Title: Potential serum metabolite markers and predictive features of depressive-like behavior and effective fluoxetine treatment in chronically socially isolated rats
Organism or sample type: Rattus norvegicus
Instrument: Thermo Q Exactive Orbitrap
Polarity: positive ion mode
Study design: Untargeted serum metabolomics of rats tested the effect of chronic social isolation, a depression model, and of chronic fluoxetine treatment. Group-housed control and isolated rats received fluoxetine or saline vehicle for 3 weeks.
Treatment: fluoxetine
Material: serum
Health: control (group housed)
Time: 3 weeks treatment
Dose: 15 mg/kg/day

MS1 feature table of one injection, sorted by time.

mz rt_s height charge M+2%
239.096 844 5.3e4 - -
338.050 844 4.5e4 - -
155.081 844 3.6e4 - -
92.110 844 3.5e4 - -
189.046 844 3.5e4 - -
622.170 844 3.4e4 - -
196.126 844 2.5e4 - -
231.170 848 1.0e6 - -
74.060 848 5.3e5 - -
106.052 848 5.2e4 - -
147.113 848 4.1e4 - -
168.065 848 3.6e4 - -
134.081 848 1.8e4 - -
226.154 851 3.1e4 - -
205.097 851 2.2e4 - -
109.071 851 2.1e4 - -
241.029 851 2.0e4 - -
161.128 854 3.3e5 - -
239.069 854 2.3e5 - -
248.139 854 1.3e5 - -
254.149 854 4.8e4 - -
80.948 854 4.2e4 - -
226.012 854 3.6e4 - -
229.165 854 3.0e4 - -
270.977 854 2.5e4 - -
713.842 858 7.9e4 2 -
83.072 858 5.5e4 - -
351.157 858 3.9e4 - -
110.008 861 1.1e5 - -
239.138 861 3.3e4 - -
105.074 861 1.8e4 - -
114.066 864 6.6e5 - -
251.111 864 1.3e5 - -
299.182 864 2.9e4 - -
368.424 864 2.7e4 - -
107.967 864 1.9e4 - -
223.117 864 1.8e4 - -
296.127 868 9.4e4 - -
202.122 868 2.1e4 - -
381.259 868 1.9e4 - -
112.039 868 1.9e4 - -
133.133 871 8.3e5 1 -
187.144 871 7.5e5 1 -
94.045 871 2.4e5 - -
253.200 871 1.1e5 - -
227.175 871 9.8e4 - -
142.122 871 9.6e4 - -
684.253 871 4.3e4 - -
123.040 874 8.1e5 - -
72.081 874 5.0e5 - -
76.039 874 2.9e5 - -
114.558 874 9.0e4 - -
83.080 874 4.6e4 - -
94.545 874 3.0e4 - -
413.265 874 2.3e4 - -
147.084 874 2.3e4 - -
64.016 877 1.1e6 - -
206.077 877 1.7e5 - -
151.030 877 4.0e4 - -
151.041 877 3.0e4 - -
267.012 877 2.6e4 - -
180.086 881 4.5e5 1 -
162.076 881 2.3e5 - -
172.108 881 8.9e4 - -
202.068 881 6.4e4 - -
203.140 881 4.8e4 - -
203.158 881 4.2e4 - -
60.056 884 4.2e5 - -
199.119 884 2.3e5 - -
231.170 884 1.0e5 - -
460.250 884 6.2e4 - -
83.069 884 5.5e4 - -
211.067 884 2.9e4 - -
133.063 884 2.7e4 - -
136.048 884 2.4e4 - -
100.079 884 2.4e4 - -
165.051 887 1.5e6 1 14
198.123 887 1.3e6 1 -
192.061 887 1.0e6 1 14
144.982 887 9.1e5 - -
61.040 887 8.8e5 - -
123.040 887 8.8e5 1 13
84.081 887 7.2e5 - -
220.105 887 6.6e5 - -
164.067 887 6.4e5 1 14
152.036 887 5.3e5 1 7
74.060 887 5.0e5 - -
141.113 887 4.2e5 - -
154.134 887 3.6e5 - -
255.133 887 3.3e5 1 -
76.039 887 2.8e5 - -
260.160 887 2.5e5 - -
110.008 887 1.7e5 - -
124.089 887 1.4e5 - -
169.045 887 1.0e5 - -
124.041 887 1.0e5 - -
212.139 887 8.3e4 - -
265.015 887 7.7e4 1 -
124.024 887 6.2e4 - -
211.056 887 4.6e4 - -
177.996 887 4.3e4 - -
112.006 887 3.0e4 - -
82.013 887 2.8e4 - -
146.117 887 2.7e4 - -
208.075 887 2.4e4 - -
121.084 887 2.3e4 - -
784.579 887 2.3e4 - -
94.547 887 2.2e4 - -
266.186 891 1.1e5 - -
170.041 891 1.0e5 - -
83.068 891 7.8e4 - -
296.965 891 3.3e4 - -
111.009 891 3.0e4 - -
277.200 891 2.5e4 - -
184.056 891 2.5e4 - -
128.082 891 2.3e4 - -
213.982 891 2.1e4 - -
197.040 891 2.1e4 - -
113.060 891 1.9e4 - -
70.065 894 2.3e5 - -
225.132 894 1.8e5 - -
204.147 894 1.6e5 - -
158.128 894 1.5e5 - -
229.079 894 1.1e5 - -
193.062 894 1.0e5 - -
141.051 894 8.4e4 - -
100.039 894 4.3e4 - -
121.065 894 2.1e4 - -
130.159 897 6.0e5 - -
884.455 897 9.2e4 - -
166.054 897 6.7e4 - -
393.297 897 5.8e4 - -
151.029 897 3.0e4 - -
248.983 897 2.9e4 - -
83.075 897 2.7e4 - -
106.086 897 2.2e4 - -
183.061 897 1.9e4 - -
217.154 900 1.4e5 - -
262.139 900 5.0e4 - -
150.055 900 3.9e4 - -
204.123 900 2.3e4 - -
210.057 900 2.2e4 - -
210.112 900 2.0e4 - -
165.070 904 3.2e4 - -
216.122 904 2.4e4 - -
760.578 904 2.1e4 - -
140.107 904 2.0e4 - -
197.103 907 5.9e5 - -
219.085 907 1.4e5 - -
206.114 907 1.0e5 - -
211.119 907 1.0e5 - -
110.071 907 7.2e4 - -
95.044 907 4.3e4 - -
228.097 907 3.7e4 - -
152.082 907 3.4e4 - -
132.081 907 2.0e4 - -
108.057 907 1.9e4 - -
276.155 910 3.5e5 - -
180.086 910 1.6e5 - -
189.073 910 5.5e4 - -
238.082 910 2.3e4 - -
151.061 910 2.0e4 - -
225.123 914 6.9e5 1 -
219.134 914 3.6e5 - -
240.170 914 8.8e4 - -
238.115 914 2.7e4 - -
223.074 917 4.9e5 - -
216.145 917 3.3e5 - -
317.181 917 1.4e5 - -
108.576 917 1.0e5 - -
288.118 917 8.3e4 - -
296.115 917 4.8e4 - -
178.990 917 2.9e4 - -
225.071 917 2.9e4 - -
100.079 917 2.7e4 - -
633.817 917 2.5e4 - -
222.068 917 2.4e4 - -
202.107 917 2.4e4 - -
180.102 917 2.3e4 - -
133.063 917 2.2e4 - -
241.030 920 1.3e6 - -
196.153 920 9.1e5 - -
143.118 920 8.6e5 - -
84.081 920 8.2e5 - -
249.045 920 7.9e5 - -
245.038 920 6.3e5 - -
210.121 920 3.2e5 - -
285.118 920 2.6e5 - -
279.685 920 1.9e5 2 -
239.138 920 1.3e5 - -
156.077 920 1.2e5 - -
243.026 920 1.1e5 - -
267.171 920 5.2e4 - -
388.341 920 2.2e4 - -
125.986 920 2.1e4 - -
130.086 923 9.4e5 - -
203.139 923 2.3e5 - -
168.077 923 2.1e5 - -
228.232 923 3.8e4 - -
103.955 923 2.7e4 - -
